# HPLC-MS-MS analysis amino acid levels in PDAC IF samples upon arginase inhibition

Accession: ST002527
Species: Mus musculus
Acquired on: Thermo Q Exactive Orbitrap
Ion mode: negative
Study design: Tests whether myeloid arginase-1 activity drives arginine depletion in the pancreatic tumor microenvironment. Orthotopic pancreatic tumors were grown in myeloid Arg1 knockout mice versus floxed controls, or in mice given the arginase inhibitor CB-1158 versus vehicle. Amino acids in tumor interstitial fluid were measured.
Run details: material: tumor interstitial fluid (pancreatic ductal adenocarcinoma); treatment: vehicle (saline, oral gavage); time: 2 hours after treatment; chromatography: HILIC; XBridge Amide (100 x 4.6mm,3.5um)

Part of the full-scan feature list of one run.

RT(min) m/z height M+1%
8.19 341.1092 8.4e4 -
8.19 215.0498 8.3e4 -
8.19 183.0158 8.2e4 -
8.19 300.0761 8.0e4 -
8.19 215.0693 7.3e4 -
8.19 261.0593 7.3e4 -
8.19 187.0612 6.4e4 -
8.19 130.9986 5.5e4 -
8.19 419.0582 5.5e4 -
8.19 179.1447 5.4e4 -
8.19 313.0099 4.8e4 -
8.19 227.2014 4.7e4 -
8.19 180.0376 4.2e4 -
8.22 207.0510 2.0e5 -
8.22 205.0527 1.3e5 -
8.22 129.0233 1.1e5 -
8.22 277.0332 9.2e4 -
8.22 254.9680 6.9e4 -
8.22 321.0466 6.7e4 -
8.22 338.0580 5.7e4 -
8.22 129.0590 5.4e4 -
8.22 128.9795 5.3e4 -
8.22 173.0455 5.0e4 -
8.22 119.9470 4.5e4 -
8.22 129.0735 4.2e4 -
8.22 81.0348 3.1e4 -
8.24 221.0666 3.1e5 -
8.24 187.1091 1.7e5 -
8.24 218.0671 1.2e5 -
8.24 143.0717 9.7e4 -
8.24 94.9807 9.5e4 -
8.24 191.0562 9.3e4 -
8.24 157.0123 3.0e4 -
8.24 80.9752 2.9e4 -
8.24 123.0564 2.4e4 -
8.27 238.0933 3.0e5 -
8.27 89.0015 2.8e5 -
8.27 124.0195 1.5e5 -
8.27 152.9864 8.1e4 -
8.27 304.0828 7.4e4 -
8.27 129.0260 7.4e4 -
8.27 158.9951 6.0e4 -
8.27 299.0064 5.3e4 -
8.27 150.0310 5.1e4 -
8.27 197.0222 5.0e4 -
8.27 178.0756 5.0e4 -
8.27 144.9735 5.0e4 -
8.27 146.0541 4.6e4 -
8.27 140.9716 4.0e4 -
8.27 140.0355 4.0e4 -
8.27 234.9756 3.0e4 -
8.29 120.0124 1.6e5 -
8.29 295.0673 1.5e5 -
8.29 172.9581 1.4e5 -
8.29 156.9977 1.1e5 -
8.29 136.9912 8.1e4 -
8.29 156.0052 4.6e4 -
8.29 192.9587 4.3e4 -
8.29 138.0199 3.2e4 -
8.29 286.0600 2.9e4 -
8.32 208.9346 1.1e5 -
8.32 141.0223 9.5e4 -
8.32 108.9019 6.6e4 -
8.32 197.0069 5.7e4 -
8.32 141.0623 4.7e4 -
8.32 91.0038 3.0e4 -
8.32 140.9562 2.5e4 -
8.34 108.0124 6.5e5 -
8.34 92.0476 2.8e5 -
8.34 126.9051 1.5e5 -
8.34 130.9573 8.3e4 -
8.34 110.8990 5.1e4 -
8.34 116.9345 4.3e4 -
8.34 250.9816 3.9e4 -
8.34 96.9763 3.0e4 -
8.37 142.0203 5.7e5 -
8.37 117.0142 3.9e5 -
8.37 158.9119 1.8e5 -
8.37 160.9114 1.6e5 -
8.37 288.0757 1.1e5 -
8.37 137.0357 1.0e5 -
8.37 134.8652 8.8e4 -
8.37 125.9004 7.8e4 -
8.37 223.9969 6.3e4 -
8.37 375.1149 6.2e4 -
8.37 245.1142 6.0e4 -
8.37 210.9315 4.6e4 -
8.37 136.8630 4.3e4 -
8.37 127.8974 4.1e4 -
8.37 209.9892 3.8e4 -
8.37 159.0775 3.8e4 -
8.37 310.1146 3.5e4 -
8.37 236.0046 3.4e4 -
8.37 229.9967 3.0e4 -
8.37 387.0787 2.2e4 -
8.39 173.0931 3.5e5 -
8.39 188.0565 3.3e5 -
8.39 297.0828 3.0e5 -
8.39 308.0988 2.2e5 -
8.39 132.8679 1.3e5 -
8.39 89.0338 1.3e5 -
8.39 199.0225 1.1e5 -
8.39 190.0157 6.7e4 -
8.39 174.9781 6.2e4 -
8.39 207.0146 5.4e4 -
8.39 92.0249 4.5e4 -
8.39 268.1040 3.7e4 -
8.39 228.0279 3.3e4 -
8.39 141.0783 3.0e4 -
8.39 197.0931 2.8e4 -
8.39 85.0048 2.6e4 -
8.41 309.0465 3.3e5 -
8.41 117.0654 2.7e5 -
8.41 117.0042 2.4e5 -
8.41 257.0432 1.2e5 -
8.41 63.9624 8.8e4 -
8.41 212.0541 5.1e4 -
8.41 110.0084 4.9e4 -
8.41 121.0328 4.4e4 -
8.41 116.0255 4.2e4 -
8.41 200.0199 3.9e4 -
8.41 64.9702 3.3e4 -
8.41 109.0043 2.7e4 -
8.41 357.1042 2.6e4 -
8.44 89.0436 7.3e5 -
8.44 186.0174 2.7e5 -
8.44 88.0371 1.6e5 -
8.44 291.0356 1.2e5 -
8.44 174.0502 7.9e4 -
8.44 88.0494 5.0e4 -
8.44 201.9968 3.7e4 -
8.46 146.0823 5.7e5 8
8.46 291.1675 1.7e5 -
8.46 257.0279 7.4e4 -
8.46 125.0010 7.1e4 -
8.46 117.2812 6.1e4 -
8.46 116.7584 5.6e4 -
8.46 73.0463 3.3e4 -
8.46 250.1294 2.9e4 -
8.49 170.0435 3.7e5 -
8.49 117.0666 2.0e5 -
8.49 117.0341 1.6e5 -
8.49 203.9947 9.5e4 -
8.49 91.0442 9.0e4 -
8.49 206.1033 8.2e4 -
8.49 365.1359 7.9e4 -
8.49 117.1114 7.2e4 -
8.49 184.0283 6.6e4 -
8.49 112.0234 5.7e4 -
8.49 241.0919 4.6e4 -
8.49 249.1454 4.4e4 -
8.49 145.0870 4.3e4 -
8.49 310.1258 3.8e4 -
8.49 138.0197 3.4e4 -
8.49 112.9225 3.3e4 -
8.49 288.0510 3.2e4 -
8.49 128.0530 2.4e4 -
8.51 212.0653 4.7e5 -
8.51 228.0392 3.2e5 -
8.51 261.1314 2.5e5 -
8.51 166.0389 2.4e5 -
8.51 299.0876 1.9e5 -
8.51 283.1135 1.7e5 -
8.51 188.0205 1.4e5 -
8.51 131.0594 1.1e5 -
8.51 196.0745 1.1e5 -
8.51 297.1085 4.6e4 -
8.51 198.0716 3.7e4 -
8.53 88.0182 1.7e5 -
8.53 123.0562 1.3e5 -
8.53 105.0457 1.0e5 -
8.53 287.0763 8.0e4 -
8.53 88.0705 7.9e4 -
8.53 271.1022 7.8e4 -
8.53 292.0666 7.2e4 -
8.53 168.0360 6.9e4 -
8.53 88.0316 6.3e4 -
8.53 88.0360 5.4e4 -
8.53 279.1563 4.4e4 -
8.53 88.0464 3.7e4 -
8.53 86.0252 3.0e4 -
8.53 189.0405 2.4e4 -
8.53 181.0350 2.3e4 -
8.56 177.0405 3.1e5 -
8.56 298.1144 3.0e5 -
8.56 96.9696 3.0e5 -
8.56 303.1249 2.1e5 -
8.56 297.0779 1.3e5 -
8.56 221.0386 1.1e5 -
8.56 98.9667 1.0e5 -
8.56 259.0911 1.0e5 -
8.56 88.0451 6.7e4 -
8.56 292.0163 6.3e4 -
8.56 249.1204 6.1e4 -
8.56 167.8777 6.0e4 -
8.56 276.1129 5.7e4 -
8.56 176.0095 5.4e4 -
8.56 192.1040 5.1e4 -
8.56 196.9943 4.8e4 -
8.56 243.0622 4.7e4 -
